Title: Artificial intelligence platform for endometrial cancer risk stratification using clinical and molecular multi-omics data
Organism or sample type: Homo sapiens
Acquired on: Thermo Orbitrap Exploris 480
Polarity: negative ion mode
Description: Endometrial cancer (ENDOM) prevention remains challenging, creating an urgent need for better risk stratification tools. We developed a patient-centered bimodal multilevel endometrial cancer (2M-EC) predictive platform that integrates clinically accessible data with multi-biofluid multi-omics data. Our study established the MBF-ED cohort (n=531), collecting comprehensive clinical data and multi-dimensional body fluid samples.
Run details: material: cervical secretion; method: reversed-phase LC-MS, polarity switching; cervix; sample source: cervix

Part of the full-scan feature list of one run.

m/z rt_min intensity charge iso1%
1068.856 10.06 5.0e5 1 71
79.957 10.06 4.2e5 - -
228.205 10.06 3.6e5 - -
481.426 10.06 3.6e5 - -
115.915 10.06 3.3e5 - -
89.024 10.07 2.5e6 - -
131.071 10.07 3.8e5 - -
911.564 10.07 3.5e5 1 42
463.415 10.07 3.2e5 - -
445.368 10.08 9.5e5 - -
786.506 10.08 6.5e5 1 54
171.139 10.08 5.7e5 - -
491.319 10.08 5.5e5 - -
582.431 10.08 5.0e5 - -
891.550 10.08 4.7e5 1 53
750.544 10.09 2.1e6 1 38
280.236 10.09 5.2e5 - -
411.348 10.09 4.9e5 1 25
405.278 10.11 7.4e5 1 28
437.304 10.11 6.6e5 1 27
117.919 10.12 1.4e6 - -
834.528 10.12 1.1e6 - -
98.395 10.13 6.9e5 - -
865.501 10.14 2.0e6 1 59
100.926 10.14 8.3e5 - -
98.507 10.14 3.6e5 - -
100.937 10.15 1.2e6 - -
654.579 10.15 4.8e5 1 43
871.627 10.15 4.0e5 - -
875.603 10.16 5.8e5 - -
381.373 10.18 1.4e6 - -
381.337 10.18 9.9e5 - -
139.010 10.18 3.5e5 - -
873.597 10.19 2.8e6 1 50
495.315 10.19 7.3e5 - -
529.462 10.19 5.8e5 - -
113.926 10.20 3.2e6 - -
116.327 10.20 8.1e5 - -
389.343 10.20 5.9e5 - -
796.586 10.20 5.0e5 - -
